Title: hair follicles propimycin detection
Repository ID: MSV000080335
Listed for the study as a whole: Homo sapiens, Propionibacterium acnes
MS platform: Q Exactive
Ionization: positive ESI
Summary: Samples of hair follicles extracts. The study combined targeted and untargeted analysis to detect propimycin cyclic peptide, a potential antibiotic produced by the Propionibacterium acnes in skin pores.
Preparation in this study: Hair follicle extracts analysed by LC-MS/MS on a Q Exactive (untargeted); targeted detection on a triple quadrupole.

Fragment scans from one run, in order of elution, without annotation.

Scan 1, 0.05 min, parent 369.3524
strong (>30%): 81.070 83.086 95.086 109.101 135.117 147.117 161.133 175.149
medium (5-30%): 85.101 93.070 97.101 105.070 107.087 111.117 119.087 121.102 123.117 133.101 148.122 149.133 162.138 163.150 165.166 187.150 189.164 201.166 203.182 215.182 229.196 233.230 243.215 247.246 257.230 259.245 273.261 287.276

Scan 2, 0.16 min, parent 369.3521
strong (>30%): 81.070 83.086 95.086 109.101 123.117 135.117 147.117 149.133 161.133 175.148
medium (5-30%): 79.055 85.101 93.071 97.101 105.070 107.086 111.118 119.086 121.103 133.101 137.134 148.122 162.138 163.150 173.134 177.165 189.167 203.182 215.183 229.198 233.231 243.215 257.228 259.246 273.260 287.279

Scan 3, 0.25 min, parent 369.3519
strong (>30%): 81.070 83.086 95.086 109.101 123.117 135.117 147.117 149.133 161.133 175.151
medium (5-30%): 85.102 93.071 97.101 105.071 107.087 111.118 119.087 121.101 133.101 136.121 137.134 148.122 162.137 163.151 179.181 189.167 201.166 203.182 215.180 217.198 229.199 233.228 243.211 247.246 257.230 259.245

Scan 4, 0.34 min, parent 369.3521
strong (>30%): 81.070 83.086 95.086 109.101 123.117 135.117 147.117 161.133 175.148
medium (5-30%): 85.101 93.071 97.101 105.071 107.086 111.117 119.086 121.101 133.101 137.134 148.122 149.132 162.138 163.151 165.166 189.167 201.167 203.182 215.183 229.199 233.229 243.215 245.228 257.230 259.245 273.262 287.277

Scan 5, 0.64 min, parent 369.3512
strong (>30%): 81.070 83.086 95.086 109.101 135.117 147.117 161.133
medium (5-30%): 79.055 85.102 93.070 97.102 105.071 107.087 110.105 111.118 119.087 121.103 123.118 133.102 148.121 149.135 162.138 163.150 173.080 175.151 189.166 201.167 203.183 215.182 221.061 229.198 233.228 243.213 259.244 287.277 353.142

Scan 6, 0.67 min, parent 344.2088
strong (>30%): 159.082
medium (5-30%): 95.086 115.056 133.068 158.088 160.088

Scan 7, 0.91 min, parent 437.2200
strong (>30%): 243.101 437.217
medium (5-30%): 217.105 242.107 419.205
weak (<5%): 244.108

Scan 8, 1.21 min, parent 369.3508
strong (>30%): 81.070 83.087 95.085 107.087 109.101 135.117 147.117 161.133 175.148
medium (5-30%): 79.055 85.102 91.058 93.071 95.080 97.102 105.071 111.118 118.897 119.086 121.103 123.118 133.103 149.135 162.139 163.149 177.166 193.198 201.166 203.182 215.181 232.930 233.230 239.260 243.212 257.230 259.244

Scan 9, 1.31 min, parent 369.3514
strong (>30%): 81.070 83.086 95.086 109.101 121.102 123.118 133.103 135.117 147.117 161.132 175.151
medium (5-30%): 93.071 97.102 105.071 107.087 111.118 119.086 134.107 137.134 148.122 149.134 159.119 162.137 179.182 189.166 203.182 215.182 219.213 229.197 232.932 233.230 238.134 243.214 259.245 287.276 341.241

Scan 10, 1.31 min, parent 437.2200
strong (>30%): 243.101 437.217
medium (5-30%): 217.108 419.205
weak (<5%): 187.999 242.107 244.107 288.182 420.216

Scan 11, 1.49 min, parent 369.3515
strong (>30%): 81.070 95.086 109.103 135.117 147.117 161.133
medium (5-30%): 83.086 85.102 91.058 93.071 97.102 105.071 107.086 119.087 121.102 123.118 133.103 137.134 148.121 149.134 163.150 165.166 175.151 179.183 187.151 189.166 203.182 215.182 217.198 232.932 233.229 243.214 259.245 273.261 355.073 356.998

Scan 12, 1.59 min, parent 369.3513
strong (>30%): 81.070 95.085 109.101 135.117 147.117 161.133 175.151
medium (5-30%): 79.103 83.086 85.102 90.948 91.058 97.102 105.071 107.086 111.118 113.964 119.087 121.102 123.118 133.102 148.122 149.134 159.119 163.150 173.134 201.166 203.182 207.213 215.182 217.197 229.199 243.213 259.245 287.276

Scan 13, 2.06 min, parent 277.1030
strong (>30%): 183.042 229.003 261.029
medium (5-30%): 82.990 83.049 117.010 147.022 149.024 165.031 174.151 192.162 208.990 213.926 235.169 259.115
weak (<5%): 228.982 236.176

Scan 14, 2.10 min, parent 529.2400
strong (>30%): 529.240
medium (5-30%): 195.063 309.114 463.241
weak (<5%): 151.814 161.995 222.090 265.086 271.135 327.124 352.803 419.217 461.133 480.725 485.220

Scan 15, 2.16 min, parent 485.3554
strong (>30%): 184.170 485.359
medium (5-30%): 84.082 185.173

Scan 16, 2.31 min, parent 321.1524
strong (>30%): 303.141 321.152
medium (5-30%): 127.016 130.161 233.073 277.096 304.145
weak (<5%): 207.057 303.109

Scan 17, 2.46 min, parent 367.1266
strong (>30%): 277.096 321.122
medium (5-30%): 163.028 207.054 233.070 251.080 322.125
weak (<5%): 189.046 278.099

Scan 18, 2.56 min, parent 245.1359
strong (>30%): 85.029 245.136
medium (5-30%): 86.097 120.082 124.089 187.097
weak (<5%): 85.066 121.102 205.027 217.041 223.058

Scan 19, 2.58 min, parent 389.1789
strong (>30%): 149.023 389.178
medium (5-30%): 167.034
weak (<5%): 115.058 159.085

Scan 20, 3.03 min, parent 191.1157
strong (>30%): 139.982 167.977 191.116
medium (5-30%): 81.071 105.963 116.966 128.020 133.066 154.971 168.980
weak (<5%): 93.071 105.071 107.086 107.960 109.102 120.082 121.102 123.965 135.118 140.984 169.976

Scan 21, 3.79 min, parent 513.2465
strong (>30%): 233.115 303.120
medium (5-30%): 234.118 304.123

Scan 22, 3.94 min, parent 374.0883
strong (>30%): 172.115 264.094 328.056 346.067
medium (5-30%): 116.053 173.121 184.103 202.111 216.094 220.126 265.101 282.104 310.049 329.059 330.058 347.069 351.077
weak (<5%): 204.130 234.105 328.019

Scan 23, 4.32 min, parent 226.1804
strong (>30%): 81.070 83.086 84.960 90.977 93.071 95.086 97.101 107.085 109.101 121.101 149.133 162.007 163.148 180.175 226.184
medium (5-30%): 79.055 85.066 86.061 97.066 111.081 111.118 123.118 125.097 133.103 135.117 163.940 173.135 175.151 181.161 181.180 181.951 185.102 186.185 191.146 191.180 209.156

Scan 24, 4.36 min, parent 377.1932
strong (>30%): 377.193
medium (5-30%): 349.099 350.109
weak (<5%): 81.070 89.060 123.118 136.976 140.069 265.084 321.133 351.102 367.115 372.120

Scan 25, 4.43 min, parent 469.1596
strong (>30%): 244.998 395.101 451.164 469.162
medium (5-30%): 83.050 117.011 135.022 147.022 165.031 175.018 199.037 275.072 321.034 331.130 332.140 377.090 396.107 452.169 453.180
weak (<5%): 89.061 98.985 101.061 133.087 163.029 181.027 200.043 250.182 339.042 387.198 397.111 453.001

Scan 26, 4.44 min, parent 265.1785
strong (>30%): 81.070 95.086 107.085 109.101 133.065 135.080 265.182
medium (5-30%): 79.055 83.050 83.086 87.045 91.055 93.071 97.065 97.102 105.070 109.066 111.081 111.117 118.066 119.087 121.102 123.082 123.118 131.087 133.102 135.118 137.097 147.118 149.134 151.077 157.102 161.134 247.172 249.185
weak (<5%): 117.092

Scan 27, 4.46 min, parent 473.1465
strong (>30%): 473.146
medium (5-30%): 409.174 417.092
weak (<5%): 80.949 83.087 89.060 90.114 90.977 382.133 446.876

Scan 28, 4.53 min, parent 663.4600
strong (>30%): 439.203 495.267 496.269 551.329 607.392
medium (5-30%): 89.060 327.077 383.142 435.242 440.214 552.329 608.392
weak (<5%): 133.087 250.181 663.461

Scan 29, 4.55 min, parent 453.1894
strong (>30%): 453.187
weak (<5%): 81.071 83.050 87.929 89.061 90.978 95.086 109.102 119.087 173.119 175.018 183.045 227.149 228.198 246.160 313.278 319.119 331.136 332.138 333.138 396.178 413.279

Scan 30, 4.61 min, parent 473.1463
strong (>30%): 247.178 409.175 473.146
medium (5-30%): 250.177 363.122 410.179
weak (<5%): 409.126
